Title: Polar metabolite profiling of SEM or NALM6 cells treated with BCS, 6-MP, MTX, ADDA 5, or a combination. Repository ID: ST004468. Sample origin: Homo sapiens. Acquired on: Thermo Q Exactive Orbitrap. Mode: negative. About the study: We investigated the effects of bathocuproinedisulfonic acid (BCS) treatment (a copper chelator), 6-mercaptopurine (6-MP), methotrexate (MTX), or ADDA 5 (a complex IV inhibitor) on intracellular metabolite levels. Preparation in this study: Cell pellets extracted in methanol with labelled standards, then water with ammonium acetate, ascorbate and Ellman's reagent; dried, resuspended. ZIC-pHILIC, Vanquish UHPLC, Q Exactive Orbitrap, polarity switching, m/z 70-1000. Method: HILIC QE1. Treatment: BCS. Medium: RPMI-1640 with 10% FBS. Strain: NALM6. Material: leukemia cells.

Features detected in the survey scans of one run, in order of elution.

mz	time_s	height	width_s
365.037	484	3.3e6	11
189.004	484	2.3e6	13
117.019	484	2.2e6	16
214.036	484	1.8e6	10
249.022	484	1.5e6	5
126.020	484	1.2e6	30
167.005	484	9.6e5	11
379.053	484	9.5e5	11
148.033	484	7.3e5	13
144.030	484	6.6e5	19
188.020	484	6.1e5	6
572.002	484	5.1e5	5
82.030	484	4.8e5	8
350.049	484	4.4e5	5
432.128	484	3.8e5	5
287.041	484	3.7e5	5
281.972	484	3.4e5	5
203.020	486	1.5e6	8
136.040	486	6.9e5	26
322.022	487	2.9e6	6
245.972	487	1.6e6	11
212.999	487	1.6e6	19
307.989	487	9.9e5	8
235.046	487	6.2e5	5
393.080	487	5.7e5	8
276.988	487	5.6e5	8
275.041	487	4.5e5	9
454.157	487	4.4e5	5
405.068	487	4.4e5	5
274.058	487	4.3e5	5
332.063	487	4.3e5	5
394.985	487	3.9e5	5
373.025	487	3.8e5	3
373.022	487	3.6e5	5
456.088	487	3.5e5	5
208.986	489	4.7e6	26
303.466	489	2.0e6	7
157.014	489	1.8e6	13
389.014	489	1.8e6	7
253.002	489	1.8e6	5
838.135	489	1.4e6	11
233.031	489	1.2e6	5
231.062	489	1.1e6	5
86.001	489	1.1e6	5
167.989	489	1.1e6	13
155.992	489	9.6e5	11
131.035	489	9.3e5	10
266.089	489	9.2e5	6
122.025	489	7.9e5	21
73.030	489	7.7e5	11
393.014	489	7.5e5	18
263.002	489	6.9e5	8
372.031	489	6.5e5	5
362.994	489	5.5e5	5
304.463	489	5.1e5	5
283.265	489	4.9e5	5
293.051	489	4.7e5	5
230.067	489	4.7e5	5
375.015	489	4.5e5	6
264.071	489	4.5e5	5
302.052	489	4.3e5	5
607.939	490	4.9e6	6
353.993	490	2.6e6	5
375.003	490	1.7e6	5
456.025	490	9.3e5	6
570.998	490	9.2e5	21
129.039	490	7.9e5	13
308.982	490	7.4e5	5
357.028	490	6.8e5	5
332.076	490	5.3e5	5
351.074	490	4.7e5	5
505.003	490	4.5e5	5
289.029	490	4.0e5	5
571.054	490	4.0e5	6
258.026	490	3.8e5	5
423.078	490	3.6e5	6
350.049	490	3.6e5	5
437.020	490	3.5e5	5
210.983	492	1.3e6	29
234.992	494	7.8e5	5
91.727	494	7.2e5	26
447.058	494	4.6e5	5
226.019	494	4.0e5	5
374.053	494	3.9e5	5
394.992	494	3.8e5	5
86.001	495	1.3e6	5
229.977	495	1.1e6	5
124.988	495	1.1e6	11
349.042	495	1.1e6	11
265.020	495	7.6e5	5
136.033	495	6.1e5	8
348.058	495	4.9e5	14
236.998	495	4.6e5	5
362.993	495	4.2e5	5
319.031	495	4.1e5	6
505.064	495	3.6e5	5
71.014	497	3.9e6	22
211.002	497	3.3e6	27
96.970	497	1.5e6	8
152.989	497	1.1e6	11
